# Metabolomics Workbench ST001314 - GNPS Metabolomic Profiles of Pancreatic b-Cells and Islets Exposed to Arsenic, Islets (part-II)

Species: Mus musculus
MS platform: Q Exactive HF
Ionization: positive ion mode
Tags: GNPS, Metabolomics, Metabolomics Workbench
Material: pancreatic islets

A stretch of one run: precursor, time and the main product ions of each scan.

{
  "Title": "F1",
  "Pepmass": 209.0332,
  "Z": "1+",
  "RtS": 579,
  "ms2": [[84.9596, 100], [98.9863, 7], [100.9580, 2], [101.9863, 2], [102.9701, 15], [116.9995, 4], [119.9966, 1], [120.9807, 4], [131.0020, 1], [134.9978, 1], [135.0081, 2], [144.9906, 12], [149.0120, 3], [162.9994, 34], [163.9798, 1], [177.0092, 6], [181.0076, 4], [195.0208, 1]]
}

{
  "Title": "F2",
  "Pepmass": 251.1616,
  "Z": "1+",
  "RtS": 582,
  "ms2": [[84.9591, 7], [98.9840, 24], [133.0756, 8], [174.9544, 7], [188.9693, 35], [191.0590, 18], [192.9630, 14], [204.9653, 6], [205.0115, 19], [206.9796, 100], [207.9805, 11], [209.0696, 6], [218.9809, 36], [219.9801, 6], [220.9949, 12], [222.9746, 9], [236.9909, 74], [237.9912, 8]]
}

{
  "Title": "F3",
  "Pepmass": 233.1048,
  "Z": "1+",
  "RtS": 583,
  "ms2": [[84.9598, 3], [154.9395, 1], [156.9906, 1], [172.9494, 4], [173.0134, 2], [175.0014, 5], [182.9037, 2], [186.9613, 2], [186.9970, 2], [187.0300, 2], [189.0169, 11], [191.0596, 1], [201.0154, 5], [201.0780, 2], [205.0104, 15], [219.0276, 27], [219.0731, 2], [233.1060, 100]]
}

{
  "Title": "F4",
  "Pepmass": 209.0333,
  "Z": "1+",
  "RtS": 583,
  "ms2": [[84.9597, 100], [98.9867, 8], [100.9582, 2], [101.9869, 2], [102.9702, 9], [116.9830, 1], [116.9983, 2], [120.9815, 1], [131.0014, 2], [144.9491, 2], [144.9902, 18], [145.9680, 1], [149.0122, 2], [162.9579, 2], [162.9985, 23], [163.9783, 1], [177.0105, 3], [181.0103, 2]]
}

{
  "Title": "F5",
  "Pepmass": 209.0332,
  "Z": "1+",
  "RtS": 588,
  "ms2": [[84.9597, 100], [98.9867, 6], [100.9581, 3], [101.9866, 2], [102.9702, 16], [117.0001, 4], [119.9968, 1], [120.9810, 3], [131.0026, 1], [135.0067, 2], [144.9910, 12], [145.9677, 1], [149.0128, 3], [162.9599, 2], [162.9998, 34], [163.9757, 1], [177.0096, 5], [181.0067, 4]]
}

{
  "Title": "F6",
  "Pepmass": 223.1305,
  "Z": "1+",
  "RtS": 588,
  "ms2": [[84.9597, 55], [90.9478, 17], [105.9346, 19], [127.9566, 18], [145.9663, 58], [149.0240, 24], [149.9618, 33], [159.9831, 18], [162.9962, 26], [163.0295, 35], [163.9773, 61], [167.0428, 48], [177.9640, 88], [177.9949, 28], [181.9905, 16], [191.0234, 30], [191.0686, 16], [191.1042, 100]]
}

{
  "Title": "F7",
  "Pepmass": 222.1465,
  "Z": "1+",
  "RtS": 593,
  "ms2": [[61.0573, 1], [84.9597, 12], [107.0898, 2], [118.0834, 2], [144.9832, 2], [162.9667, 1], [162.9990, 4], [163.0306, 4], [165.0493, 4], [166.0506, 13], [172.1128, 2], [190.0314, 2], [191.0249, 4], [191.1042, 7], [194.9840, 2], [204.0682, 5], [208.9576, 2], [222.1490, 100]]
}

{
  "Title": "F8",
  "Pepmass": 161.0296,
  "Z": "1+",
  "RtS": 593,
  "ms2": [[96.9375, 24], [97.0036, 4], [113.0188, 15], [114.9485, 15], [115.0145, 100], [116.9653, 5], [119.0152, 7], [127.0345, 43], [129.0302, 92], [130.9811, 4], [132.9582, 22], [133.0249, 21], [133.0625, 5], [146.9734, 20], [146.9931, 10], [147.0177, 10], [147.0407, 10], [159.0131, 22]]
}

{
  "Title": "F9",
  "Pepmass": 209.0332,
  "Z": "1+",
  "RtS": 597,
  "ms2": [[84.9597, 100], [98.9866, 7], [100.9583, 2], [101.9869, 2], [102.9701, 15], [116.9833, 1], [117.0004, 4], [120.9804, 4], [131.0023, 1], [135.0080, 2], [135.0810, 1], [144.9907, 12], [145.9671, 2], [149.0121, 2], [162.9994, 32], [163.9792, 1], [177.0107, 5], [181.0084, 4]]
}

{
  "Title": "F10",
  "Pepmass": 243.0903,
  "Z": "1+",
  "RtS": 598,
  "ms2": [[84.9599, 15], [132.9038, 10], [181.9164, 17], [183.9120, 8], [184.9127, 18], [185.0850, 18], [196.9202, 24], [196.9651, 10], [199.9270, 8], [202.9234, 13], [203.0962, 32], [210.9396, 20], [211.0677, 14], [214.9296, 25], [215.9591, 10], [228.9465, 23], [229.0748, 100], [229.1208, 8]]
}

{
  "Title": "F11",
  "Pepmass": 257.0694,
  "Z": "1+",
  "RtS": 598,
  "ms2": [[84.9597, 35], [182.9090, 8], [200.9184, 16], [203.0972, 7], [204.9508, 10], [210.9508, 28], [214.9335, 13], [216.9120, 18], [218.9286, 7], [224.9192, 8], [224.9660, 6], [228.9613, 11], [229.0759, 12], [234.9221, 14], [242.9286, 100], [243.0918, 5], [243.9305, 6], [247.0850, 24]]
}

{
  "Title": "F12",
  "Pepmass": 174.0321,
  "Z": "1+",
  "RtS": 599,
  "ms2": [[81.9450, 4], [98.9594, 20], [114.9640, 8], [116.9663, 6], [117.9660, 7], [118.9629, 3], [130.9822, 6], [131.9823, 10], [132.0808, 9], [132.9788, 4], [142.9499, 4], [145.9979, 7], [157.9982, 6], [159.0146, 11], [160.0140, 100], [160.9634, 6], [161.0101, 38], [174.0322, 6]]
}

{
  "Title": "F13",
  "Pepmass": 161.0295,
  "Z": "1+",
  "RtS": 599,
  "ms2": [[96.9375, 24], [97.0048, 4], [113.0188, 16], [114.9481, 16], [115.0144, 100], [116.9650, 6], [119.0180, 5], [119.0314, 5], [127.0344, 45], [129.0302, 94], [132.9583, 24], [133.0250, 21], [133.0623, 5], [146.9738, 20], [146.9934, 13], [147.0190, 11], [147.0413, 10], [159.0128, 21]]
}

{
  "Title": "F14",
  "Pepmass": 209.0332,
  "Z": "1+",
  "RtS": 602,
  "ms2": [[84.9596, 100], [98.9863, 6], [100.9582, 3], [101.9866, 2], [102.9701, 16], [117.0001, 4], [120.9805, 4], [135.0070, 2], [144.9903, 13], [145.9666, 2], [149.0122, 3], [162.9989, 33], [163.9779, 1], [177.0117, 5], [181.0071, 4]]
}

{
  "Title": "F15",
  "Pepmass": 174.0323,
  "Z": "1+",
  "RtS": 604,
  "ms2": [[81.9450, 4], [98.9594, 20], [114.9641, 8], [116.9663, 6], [117.9662, 7], [118.9629, 4], [130.9817, 5], [131.9817, 11], [132.0808, 11], [132.9785, 5], [142.9497, 3], [145.9977, 7], [157.9977, 6], [159.0148, 11], [160.0139, 100], [160.9638, 5], [161.0101, 37], [174.0317, 6]]
}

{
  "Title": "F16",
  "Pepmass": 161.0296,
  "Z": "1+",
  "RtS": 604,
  "ms2": [[88.0216, 5], [96.9375, 22], [97.0043, 4], [113.0189, 16], [114.9482, 16], [115.0146, 100], [116.9650, 6], [119.0184, 8], [127.0346, 47], [129.0303, 96], [132.9583, 26], [133.0249, 21], [133.0646, 4], [146.9735, 20], [146.9930, 10], [147.0179, 10], [147.0405, 11], [159.0133, 24]]
}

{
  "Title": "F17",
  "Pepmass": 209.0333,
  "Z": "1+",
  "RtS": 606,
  "ms2": [[84.9597, 100], [98.9868, 5], [100.9581, 2], [101.9865, 2], [102.9703, 15], [117.0001, 4], [119.9964, 1], [120.9806, 4], [131.0016, 1], [134.9968, 1], [135.0087, 1], [144.9906, 10], [149.0115, 2], [162.9986, 31], [163.9782, 1], [177.0102, 5], [181.0069, 4]]
}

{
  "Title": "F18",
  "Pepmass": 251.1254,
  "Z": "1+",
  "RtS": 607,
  "ms2": [[84.9591, 4], [98.9844, 20], [140.9995, 5], [174.9540, 4], [188.9696, 27], [192.9637, 10], [204.9687, 4], [205.0106, 14], [206.9798, 70], [207.9790, 5], [218.9809, 27], [219.0528, 13], [219.9805, 4], [220.9951, 6], [222.9765, 4], [236.9910, 49], [237.9897, 4], [251.1233, 100]]
}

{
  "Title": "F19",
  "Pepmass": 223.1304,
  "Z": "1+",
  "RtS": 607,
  "ms2": [[84.9594, 30], [90.9474, 10], [104.9505, 8], [105.9353, 10], [145.9666, 32], [149.0242, 9], [149.9617, 13], [162.9946, 11], [163.0283, 16], [163.9769, 34], [177.9643, 49], [177.9941, 11], [181.9902, 8], [191.0232, 12], [191.1031, 23], [191.9811, 10], [195.9742, 17], [223.1339, 100]]
}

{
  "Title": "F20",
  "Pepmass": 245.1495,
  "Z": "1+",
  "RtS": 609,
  "ms2": [[84.9599, 6], [157.0977, 11], [168.9256, 3], [183.9121, 57], [185.9279, 7], [186.9360, 4], [198.9886, 8], [199.9435, 16], [201.9225, 28], [203.9386, 13], [212.9462, 3], [213.9586, 18], [217.0333, 4], [217.9541, 33], [219.9323, 9], [231.0508, 7], [231.9685, 16], [245.1501, 100]]
}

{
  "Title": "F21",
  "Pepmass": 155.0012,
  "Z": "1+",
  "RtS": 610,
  "ms2": [[60.0809, 6], [80.9926, 3], [90.9031, 3], [95.0082, 5], [95.0855, 2], [99.0031, 12], [106.9435, 9], [108.9589, 9], [109.1011, 2], [111.0233, 2], [113.0188, 100], [122.9296, 2], [122.9741, 2], [123.0029, 8], [124.9541, 2], [127.0344, 11], [140.9414, 3], [141.0133, 56]]
}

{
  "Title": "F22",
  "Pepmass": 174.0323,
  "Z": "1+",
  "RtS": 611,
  "ms2": [[81.9448, 3], [98.9594, 21], [114.9641, 8], [116.9663, 7], [117.9660, 8], [118.9628, 3], [130.9821, 6], [131.9817, 10], [132.0810, 11], [132.9785, 6], [142.9494, 4], [145.9979, 7], [157.9982, 7], [159.0150, 12], [160.0141, 100], [160.9638, 6], [161.0101, 40], [174.0317, 7]]
}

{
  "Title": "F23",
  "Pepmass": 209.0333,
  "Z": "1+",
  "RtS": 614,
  "ms2": [[84.9597, 100], [98.9865, 6], [100.9582, 3], [101.9861, 2], [102.9702, 14], [117.0000, 3], [120.9804, 4], [134.9974, 1], [135.0069, 1], [144.9905, 10], [145.9674, 1], [149.0125, 3], [162.9594, 1], [162.9985, 29], [163.9788, 1], [177.0107, 6], [181.0051, 4]]
}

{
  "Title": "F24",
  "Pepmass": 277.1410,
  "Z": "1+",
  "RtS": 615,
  "ms2": [[84.9595, 2], [123.0415, 7], [144.0806, 1], [163.0310, 1], [165.0495, 3], [170.0833, 1], [189.0482, 2], [202.0537, 2], [203.0641, 22], [203.1036, 2], [204.0676, 2], [231.0508, 1], [235.0354, 22], [236.0386, 1], [245.0648, 1], [249.1039, 1], [263.0646, 2], [277.1405, 100]]
}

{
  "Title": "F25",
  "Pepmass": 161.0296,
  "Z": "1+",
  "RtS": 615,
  "ms2": [[96.9375, 19], [97.0045, 4], [113.0188, 15], [114.9482, 15], [115.0145, 100], [116.9653, 5], [119.0185, 6], [127.0345, 46], [129.0302, 98], [130.9818, 4], [132.9584, 23], [133.0248, 19], [133.0650, 4], [146.9706, 19], [146.9933, 9], [147.0171, 10], [147.0447, 11], [159.0135, 17]]
}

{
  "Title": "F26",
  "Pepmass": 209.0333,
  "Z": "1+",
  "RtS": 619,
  "ms2": [[84.9597, 100], [98.9867, 6], [100.9577, 3], [101.9867, 2], [102.9703, 16], [116.9834, 1], [117.0005, 3], [120.9809, 3], [134.9968, 2], [144.9479, 1], [144.9904, 11], [145.9669, 1], [149.0121, 2], [162.9595, 2], [162.9979, 30], [163.9765, 1], [177.0120, 5], [181.0059, 3]]
}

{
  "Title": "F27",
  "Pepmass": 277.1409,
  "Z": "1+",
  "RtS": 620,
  "ms2": [[84.9595, 8], [123.0427, 3], [165.0465, 3], [189.0474, 3], [203.0643, 21], [203.1040, 4], [231.0552, 10], [235.0377, 18], [235.0843, 4], [244.9257, 4], [245.0735, 11], [248.9367, 4], [262.9273, 8], [262.9858, 5], [263.0703, 9], [277.1381, 100]]
}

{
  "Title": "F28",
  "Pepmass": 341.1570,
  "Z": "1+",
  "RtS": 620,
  "ms2": [[121.0618, 46], [123.0416, 100], [137.0573, 86], [155.0304, 15], [163.0749, 7], [164.0804, 17], [165.0518, 11], [177.0475, 72], [179.0681, 11], [196.0707, 16], [211.0947, 54], [221.1164, 7], [253.1036, 9], [263.1295, 6], [309.1006, 19], [309.1738, 8], [327.1130, 26], [341.1568, 53]]
}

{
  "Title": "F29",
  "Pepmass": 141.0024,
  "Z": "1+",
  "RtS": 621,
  "ms2": [[75.1002, 15], [82.9471, 7], [92.1181, 4], [95.0089, 7], [95.0854, 7], [96.9629, 13], [113.0189, 96], [123.0558, 9], [127.0344, 100]]
}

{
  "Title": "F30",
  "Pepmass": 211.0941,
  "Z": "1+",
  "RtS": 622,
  "ms2": [[80.9478, 17], [84.9595, 19], [95.0860, 8], [123.0420, 22], [132.9034, 13], [132.9579, 11], [133.1015, 10], [150.9688, 10], [151.1123, 12], [153.0538, 16], [155.0706, 9], [179.0317, 10], [179.0699, 9], [179.1050, 20], [181.0494, 21], [193.1238, 11], [196.9965, 21], [211.0914, 100]]
}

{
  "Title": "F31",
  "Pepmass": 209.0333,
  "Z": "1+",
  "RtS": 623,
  "ms2": [[84.9596, 100], [98.9865, 7], [100.9583, 3], [101.9864, 2], [102.9702, 16], [117.0001, 3], [120.9811, 4], [131.0019, 1], [135.0079, 2], [144.9904, 13], [149.0117, 2], [162.9990, 31], [177.0099, 5], [181.0066, 4]]
}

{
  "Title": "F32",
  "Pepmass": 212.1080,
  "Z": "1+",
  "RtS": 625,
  "ms2": [[83.0215, 36], [84.9597, 100], [88.0753, 16], [88.9525, 44], [102.9704, 13], [106.9633, 14], [116.9855, 19], [134.9965, 20], [153.0553, 41], [166.9882, 12], [167.9931, 13], [168.9744, 52], [180.1363, 40], [181.0500, 51], [182.9908, 21], [194.0100, 12], [198.9868, 84], [212.1059, 89]]
}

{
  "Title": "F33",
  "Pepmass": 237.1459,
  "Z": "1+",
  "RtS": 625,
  "ms2": [[84.9592, 22], [90.9762, 23], [163.0025, 21], [174.9539, 20], [177.0916, 10], [179.1074, 22], [190.9543, 10], [190.9956, 47], [192.9646, 64], [193.9631, 10], [204.9641, 34], [205.0113, 33], [206.9800, 24], [208.9603, 35], [218.9771, 11], [222.9746, 100], [223.9730, 9], [237.1489, 88]]
}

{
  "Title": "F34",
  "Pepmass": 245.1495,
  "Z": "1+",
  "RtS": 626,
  "ms2": [[84.9601, 5], [157.0965, 11], [168.9256, 4], [183.9121, 55], [185.9286, 7], [186.9362, 3], [198.9851, 9], [199.9433, 16], [201.9222, 29], [203.9387, 12], [213.9594, 16], [217.0348, 5], [217.9539, 32], [219.9339, 8], [230.9582, 3], [231.0485, 7], [231.9698, 17], [245.1499, 100]]
}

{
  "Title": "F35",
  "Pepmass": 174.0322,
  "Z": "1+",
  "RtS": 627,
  "ms2": [[81.9450, 4], [98.9594, 21], [114.9640, 9], [116.9661, 6], [117.9662, 7], [118.9632, 4], [130.9818, 6], [131.9819, 12], [132.0808, 12], [132.9784, 5], [142.9502, 4], [145.9978, 6], [157.9982, 7], [159.0149, 12], [160.0141, 100], [160.9631, 7], [161.0102, 38], [174.0322, 7]]
}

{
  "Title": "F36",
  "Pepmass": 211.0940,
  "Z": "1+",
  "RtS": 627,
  "ms2": [[80.9479, 18], [84.9598, 28], [86.9649, 11], [90.9487, 9], [104.9632, 10], [123.0421, 19], [132.9023, 11], [132.9595, 9], [150.9689, 12], [151.1129, 10], [153.0537, 22], [179.0283, 10], [179.1060, 16], [180.1360, 15], [181.0504, 30], [193.1227, 15], [196.9992, 17], [211.0913, 100]]
}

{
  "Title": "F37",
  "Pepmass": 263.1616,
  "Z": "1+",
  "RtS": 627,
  "ms2": [[84.9597, 100], [102.9704, 12], [164.0404, 13], [165.0482, 26], [174.9000, 22], [192.9100, 28], [203.0962, 10], [210.9182, 11], [216.9519, 50], [217.9521, 7], [218.9987, 9], [220.9060, 11], [231.0924, 43], [234.9619, 52], [248.8985, 22], [248.9663, 18], [249.1021, 60], [249.9635, 7]]
}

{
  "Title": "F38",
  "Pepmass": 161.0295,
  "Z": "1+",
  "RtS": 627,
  "ms2": [[96.9376, 20], [97.0039, 4], [113.0189, 14], [114.9483, 13], [115.0146, 100], [116.9653, 5], [119.0191, 7], [119.9511, 3], [127.0346, 43], [129.0302, 97], [132.9584, 20], [133.0248, 20], [133.0612, 4], [146.9710, 19], [146.9935, 7], [147.0176, 10], [147.0413, 11], [159.0136, 15]]
}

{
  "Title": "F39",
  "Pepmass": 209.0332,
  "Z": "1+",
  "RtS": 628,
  "ms2": [[84.9597, 100], [98.9866, 6], [100.9580, 3], [101.9862, 2], [102.9701, 16], [117.0001, 3], [120.9809, 4], [134.9955, 1], [135.0087, 1], [144.9906, 12], [145.9673, 1], [149.0125, 2], [162.9992, 33], [163.9789, 1], [177.0124, 6], [181.0046, 4], [195.0207, 1]]
}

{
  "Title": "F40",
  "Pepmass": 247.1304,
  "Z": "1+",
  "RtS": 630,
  "ms2": [[84.9596, 9], [158.9284, 11], [176.9382, 6], [182.9042, 6], [184.9128, 6], [186.9269, 4], [189.0175, 4], [200.9467, 5], [202.9220, 3], [204.9332, 8], [214.9179, 3], [214.9609, 3], [218.9548, 4], [219.0242, 7], [232.9274, 20], [232.9739, 3], [233.0426, 6], [247.1303, 100]]
}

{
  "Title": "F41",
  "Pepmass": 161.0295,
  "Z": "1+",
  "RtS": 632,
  "ms2": [[96.9376, 19], [103.9392, 3], [113.0188, 15], [114.9482, 13], [115.0145, 100], [116.9651, 4], [119.0152, 7], [119.9510, 3], [127.0344, 44], [129.0302, 93], [132.9583, 22], [133.0247, 20], [133.0647, 4], [146.9712, 18], [146.9932, 6], [147.0170, 10], [147.0407, 11], [159.0128, 15]]
}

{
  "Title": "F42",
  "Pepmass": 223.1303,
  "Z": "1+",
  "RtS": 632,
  "ms2": [[84.9597, 24], [90.9476, 10], [105.9343, 10], [127.9559, 10], [145.9659, 29], [149.0235, 13], [149.9614, 11], [162.9945, 9], [163.0279, 20], [163.9771, 33], [177.9636, 43], [177.9944, 13], [181.9870, 7], [191.0244, 18], [191.1039, 20], [195.9783, 10], [205.1226, 7], [223.1325, 100]]
}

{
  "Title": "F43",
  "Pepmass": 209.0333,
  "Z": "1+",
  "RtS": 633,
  "ms2": [[84.9596, 100], [98.9864, 6], [100.9581, 3], [101.9863, 2], [102.9701, 15], [116.9832, 1], [117.0006, 3], [120.9806, 3], [131.0025, 1], [134.9967, 1], [135.0085, 1], [144.9904, 12], [149.0119, 3], [162.9990, 31], [163.9785, 1], [177.0094, 6], [181.0061, 4]]
}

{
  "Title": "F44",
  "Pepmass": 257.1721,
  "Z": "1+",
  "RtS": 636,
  "ms2": [[84.9597, 35], [182.9076, 9], [193.1196, 24], [200.9189, 13], [204.9489, 10], [210.9506, 35], [214.9347, 9], [216.9150, 15], [218.9277, 6], [224.9196, 10], [225.0959, 6], [225.1459, 100], [228.9618, 17], [234.9234, 10], [242.9285, 86], [243.0985, 11], [243.9310, 11], [257.1729, 72]]
}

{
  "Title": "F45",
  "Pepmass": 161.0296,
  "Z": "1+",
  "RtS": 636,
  "ms2": [[96.9376, 19], [97.0038, 4], [113.0191, 15], [114.9484, 14], [115.0145, 100], [116.9656, 5], [119.0187, 6], [119.9499, 4], [127.0345, 42], [129.0302, 93], [132.9580, 20], [133.0243, 19], [133.0611, 4], [146.9708, 17], [146.9933, 6], [147.0170, 10], [147.0407, 10], [159.0131, 15]]
}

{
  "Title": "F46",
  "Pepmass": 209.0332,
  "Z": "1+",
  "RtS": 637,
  "ms2": [[84.9596, 100], [98.9865, 6], [100.9588, 2], [101.9861, 2], [102.9701, 15], [116.9834, 1], [116.9972, 4], [120.9809, 3], [131.0018, 1], [135.0083, 1], [135.1172, 1], [144.9902, 12], [145.9674, 1], [149.0114, 3], [162.9597, 2], [162.9986, 30], [177.0110, 5], [181.0079, 4]]
}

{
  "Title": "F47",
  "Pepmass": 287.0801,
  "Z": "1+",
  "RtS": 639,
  "ms2": [[84.9597, 28], [209.0476, 7], [212.9458, 6], [218.9968, 6], [227.0591, 14], [227.1013, 7], [230.9574, 6], [237.1611, 13], [240.9276, 12], [241.0725, 17], [245.0684, 8], [255.0930, 36], [259.0867, 100], [260.0422, 7], [273.0572, 11], [273.1062, 14], [274.0592, 22], [277.0963, 24]]
}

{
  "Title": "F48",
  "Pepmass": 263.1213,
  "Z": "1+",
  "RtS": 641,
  "ms2": [[84.9597, 21], [102.9694, 2], [133.0756, 2], [164.0397, 6], [165.0479, 16], [174.8992, 6], [192.9108, 9], [210.9189, 3], [216.9525, 16], [220.9033, 4], [230.9613, 2], [231.0896, 4], [234.9618, 17], [238.9163, 2], [248.8976, 8], [248.9665, 7], [249.0972, 4], [263.1191, 100]]
}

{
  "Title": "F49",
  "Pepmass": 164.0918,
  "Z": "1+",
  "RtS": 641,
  "ms2": [[56.9424, 11], [72.9371, 24], [74.9527, 17], [88.9683, 33], [90.9477, 25], [99.9351, 43], [101.0083, 18], [104.9633, 100], [105.9348, 17], [117.9459, 47], [118.9426, 15], [119.0189, 57], [122.9739, 19], [131.9615, 14], [132.9582, 30], [135.9566, 12], [149.9728, 12], [150.9688, 25]]
}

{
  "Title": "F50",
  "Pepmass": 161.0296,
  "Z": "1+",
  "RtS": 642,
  "ms2": [[96.9375, 21], [97.0034, 4], [102.9478, 3], [113.0189, 15], [114.9485, 13], [115.0145, 100], [116.9654, 4], [119.0186, 7], [127.0344, 45], [129.0302, 100], [132.9583, 22], [133.0250, 21], [133.0646, 3], [146.9712, 18], [146.9931, 6], [147.0177, 11], [147.0409, 10], [159.0131, 15]]
}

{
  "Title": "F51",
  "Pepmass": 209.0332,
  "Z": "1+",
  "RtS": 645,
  "ms2": [[84.9597, 100], [98.9866, 6], [100.9582, 3], [101.9866, 2], [102.9702, 14], [116.9834, 1], [116.9976, 3], [120.9809, 4], [131.0028, 1], [134.9958, 1], [144.9906, 12], [145.9662, 1], [149.0118, 3], [162.9597, 2], [162.9989, 29], [177.0096, 5], [181.0065, 4]]
}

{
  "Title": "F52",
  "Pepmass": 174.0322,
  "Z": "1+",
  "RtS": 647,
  "ms2": [[81.9448, 4], [98.9593, 28], [114.9641, 9], [116.9663, 6], [117.9663, 6], [130.9821, 6], [131.9815, 10], [132.0808, 11], [132.9785, 5], [142.9498, 5], [145.9978, 7], [157.9980, 7], [159.0154, 11], [159.1042, 4], [160.0139, 100], [160.9632, 7], [161.0101, 39], [174.0320, 7]]
}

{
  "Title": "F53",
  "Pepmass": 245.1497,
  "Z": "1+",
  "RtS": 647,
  "ms2": [[84.9596, 4], [157.0968, 10], [168.9259, 4], [183.9121, 45], [185.9285, 6], [186.9369, 4], [198.9863, 8], [199.9440, 14], [201.9225, 24], [203.9382, 12], [213.0397, 3], [213.9598, 14], [217.0331, 3], [217.9536, 29], [219.9331, 7], [231.0518, 7], [231.9696, 16], [245.1505, 100]]
}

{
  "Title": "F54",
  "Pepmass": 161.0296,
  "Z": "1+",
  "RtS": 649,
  "ms2": [[96.9377, 20], [97.0042, 4], [103.9392, 4], [113.0188, 15], [114.9484, 15], [115.0146, 100], [116.9658, 4], [119.0184, 6], [127.0345, 41], [129.0303, 92], [132.9583, 21], [133.0249, 19], [133.0613, 3], [146.9715, 17], [146.9933, 4], [147.0177, 10], [147.0412, 11], [159.0132, 14]]
}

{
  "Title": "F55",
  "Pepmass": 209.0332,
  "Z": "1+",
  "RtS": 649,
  "ms2": [[84.9597, 100], [98.9867, 8], [100.9584, 3], [101.9865, 2], [102.9702, 12], [117.0001, 3], [120.9812, 2], [131.0026, 1], [134.9978, 1], [135.0805, 8], [144.9902, 14], [149.0130, 2], [162.9593, 2], [162.9982, 24], [177.0075, 4], [181.0081, 3]]
}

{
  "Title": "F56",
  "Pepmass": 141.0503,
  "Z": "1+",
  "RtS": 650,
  "ms2": [[74.0972, 5], [75.1000, 10], [82.9475, 6], [95.0085, 8], [95.0864, 6], [96.9630, 12], [98.9433, 5], [99.0042, 6], [111.0239, 5], [113.0188, 97], [116.9662, 5], [123.0054, 4], [123.0561, 10], [127.0343, 100]]
}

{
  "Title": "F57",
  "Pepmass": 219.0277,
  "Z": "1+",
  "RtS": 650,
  "ms2": [[53.0387, 3], [84.9597, 6], [95.0489, 2], [141.0007, 12], [156.9910, 5], [159.1155, 3], [172.9472, 2], [172.9850, 4], [173.0147, 4], [175.0015, 16], [187.0011, 17], [189.0157, 3], [190.9938, 16], [191.0576, 4], [203.1435, 4], [205.0113, 100], [206.0125, 2], [219.0297, 11]]
}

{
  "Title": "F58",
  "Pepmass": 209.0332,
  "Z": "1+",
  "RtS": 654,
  "ms2": [[84.9596, 100], [98.9864, 5], [100.9581, 3], [101.9862, 2], [102.9701, 14], [116.9833, 1], [116.9973, 3], [120.9808, 4], [134.9973, 2], [135.0804, 4], [144.9899, 10], [149.0121, 2], [149.0962, 2], [162.9593, 2], [162.9966, 28], [163.9783, 1], [177.0102, 6], [181.0060, 4]]
}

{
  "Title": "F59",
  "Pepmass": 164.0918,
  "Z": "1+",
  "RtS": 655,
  "ms2": [[56.9424, 11], [72.9370, 23], [74.9527, 16], [88.9683, 31], [90.9476, 25], [99.9350, 36], [101.0082, 16], [104.9633, 100], [105.9347, 16], [117.9458, 43], [118.9426, 15], [119.0188, 60], [122.9738, 20], [131.9613, 12], [132.9582, 30], [135.9566, 12], [149.9731, 10], [150.9687, 25]]
}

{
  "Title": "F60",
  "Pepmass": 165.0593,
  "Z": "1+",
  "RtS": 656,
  "ms2": [[84.9596, 100], [91.9388, 2], [102.9702, 15], [104.9480, 9], [104.9634, 3], [105.9649, 3], [106.0043, 1], [106.9637, 10], [116.9857, 7], [119.0188, 2], [120.0200, 10], [120.9807, 6], [121.0165, 5], [122.9581, 2], [125.0390, 2], [134.9964, 8], [138.0307, 3], [152.9691, 2]]
}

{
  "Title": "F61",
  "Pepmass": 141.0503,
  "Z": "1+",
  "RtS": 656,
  "ms2": [[74.0963, 5], [75.0997, 9], [82.9466, 8], [95.0086, 9], [95.0854, 5], [96.9626, 11], [99.0029, 8], [113.0187, 84], [123.0558, 6], [127.0344, 100]]
}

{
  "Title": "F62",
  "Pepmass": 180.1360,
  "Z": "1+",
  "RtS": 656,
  "ms2": [[84.9597, 100], [102.9702, 16], [116.9858, 9], [120.9804, 4], [134.9964, 11], [139.0177, 1], [149.0110, 1], [153.0076, 1]]
}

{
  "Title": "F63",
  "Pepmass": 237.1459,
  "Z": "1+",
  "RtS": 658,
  "ms2": [[84.9597, 21], [90.9769, 19], [137.0962, 9], [163.0030, 18], [173.0697, 9], [174.9541, 13], [179.1068, 18], [190.9521, 18], [190.9968, 47], [191.0624, 14], [192.0715, 14], [192.9642, 59], [204.9648, 30], [205.0123, 35], [205.1209, 15], [206.9812, 24], [208.9609, 36], [222.9747, 100]]
}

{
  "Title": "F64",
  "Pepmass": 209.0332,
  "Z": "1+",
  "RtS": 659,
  "ms2": [[84.9597, 100], [98.9864, 6], [100.9583, 3], [101.9862, 2], [102.9703, 14], [116.9835, 1], [117.0008, 3], [120.9811, 4], [134.9975, 1], [135.0060, 1], [135.0811, 1], [144.9902, 10], [149.0118, 2], [162.9594, 2], [162.9987, 29], [163.9785, 1], [177.0087, 5], [181.0065, 4]]
}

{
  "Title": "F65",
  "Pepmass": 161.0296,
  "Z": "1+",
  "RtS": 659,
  "ms2": [[88.0212, 4], [96.9376, 19], [97.0041, 4], [113.0189, 16], [114.9483, 14], [115.0145, 100], [116.9654, 4], [119.0161, 8], [119.9508, 4], [127.0345, 43], [129.0302, 95], [132.9585, 22], [133.0249, 19], [146.9714, 17], [146.9934, 5], [147.0172, 9], [147.0410, 13], [159.0131, 13]]
}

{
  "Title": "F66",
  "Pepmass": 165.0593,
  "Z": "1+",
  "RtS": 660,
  "ms2": [[84.9597, 100], [91.9388, 2], [102.9702, 15], [104.9480, 10], [104.9635, 3], [105.9648, 3], [106.0041, 2], [106.9637, 10], [116.9859, 6], [119.0190, 2], [120.0200, 11], [120.9808, 5], [121.0164, 5], [122.9582, 2], [125.0390, 2], [134.9964, 8], [138.0305, 3], [152.9694, 2]]
}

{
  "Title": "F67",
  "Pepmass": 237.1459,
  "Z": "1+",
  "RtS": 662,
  "ms2": [[84.9599, 8], [90.9769, 10], [173.0722, 5], [174.9559, 6], [178.0572, 5], [179.1084, 6], [190.9546, 5], [190.9978, 18], [191.0659, 8], [192.0696, 10], [192.9641, 22], [204.9659, 11], [205.0137, 9], [206.9830, 5], [208.9609, 12], [222.9749, 37], [223.9771, 4], [237.1496, 100]]
}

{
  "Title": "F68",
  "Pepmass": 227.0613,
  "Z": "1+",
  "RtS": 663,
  "ms2": [[84.9596, 53], [90.9766, 100], [130.9070, 16], [131.9060, 8], [134.9592, 19], [148.9750, 8], [152.9701, 9], [158.9644, 14], [168.9245, 9], [180.9681, 18], [182.9905, 22], [184.9756, 7], [185.9270, 7], [186.9350, 13], [195.0993, 18], [203.9377, 17], [209.1139, 8], [213.0050, 9]]
}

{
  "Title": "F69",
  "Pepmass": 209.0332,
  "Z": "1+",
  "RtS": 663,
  "ms2": [[84.9597, 100], [98.9867, 7], [100.9577, 3], [101.9860, 2], [102.9701, 16], [117.0004, 3], [120.9809, 4], [134.9975, 2], [135.0084, 1], [135.0806, 1], [144.9901, 10], [145.9671, 1], [149.0121, 2], [162.9594, 2], [162.9983, 30], [163.9775, 1], [177.0096, 5], [181.0057, 4]]
}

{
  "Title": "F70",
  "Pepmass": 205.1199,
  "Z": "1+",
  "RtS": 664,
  "ms2": [[84.9595, 11], [96.9624, 18], [127.9557, 16], [140.9513, 14], [145.9664, 38], [158.9635, 19], [159.0149, 9], [159.9458, 13], [163.0320, 32], [163.9768, 17], [164.0400, 100], [165.0462, 12], [172.9843, 8], [177.0481, 18], [177.9563, 41], [190.9958, 37], [191.9712, 50], [205.1167, 17]]
}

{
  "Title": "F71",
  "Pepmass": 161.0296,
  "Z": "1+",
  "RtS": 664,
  "ms2": [[88.0214, 3], [96.9375, 17], [97.0036, 4], [113.0188, 15], [114.9483, 13], [115.0145, 100], [116.9649, 4], [119.0156, 6], [127.0344, 41], [129.0301, 94], [132.9584, 21], [133.0251, 21], [133.0632, 4], [146.9716, 16], [146.9934, 4], [147.0165, 9], [147.0410, 13], [159.0132, 12]]
}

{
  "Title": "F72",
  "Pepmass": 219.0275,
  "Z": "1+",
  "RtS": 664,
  "ms2": [[84.9595, 7], [95.0494, 2], [141.0004, 6], [156.9907, 5], [159.1187, 2], [163.0392, 4], [172.9847, 4], [175.0009, 16], [177.1615, 2], [186.9997, 15], [189.0177, 4], [190.9945, 16], [191.0622, 4], [200.9255, 3], [203.1419, 8], [205.0113, 100], [206.0107, 4], [219.0288, 9]]
}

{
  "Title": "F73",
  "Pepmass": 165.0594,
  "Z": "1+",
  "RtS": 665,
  "ms2": [[84.9596, 100], [91.9390, 2], [102.0091, 2], [102.9702, 16], [104.9480, 10], [104.9634, 3], [105.9647, 3], [106.9637, 10], [116.9857, 7], [119.0189, 2], [120.0199, 11], [120.9807, 5], [121.0165, 5], [122.9582, 2], [125.0387, 2], [134.9964, 8], [138.0306, 3], [152.9691, 2]]
}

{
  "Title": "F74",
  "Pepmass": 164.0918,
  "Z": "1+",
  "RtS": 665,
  "ms2": [[56.9424, 10], [72.9371, 23], [74.9527, 16], [88.9683, 26], [90.9476, 25], [99.9350, 35], [101.0082, 17], [104.9633, 100], [105.9347, 14], [117.9458, 42], [118.9425, 14], [119.0188, 61], [122.9738, 21], [131.9613, 13], [132.9582, 27], [135.9566, 14], [149.9728, 11], [150.9687, 25]]
}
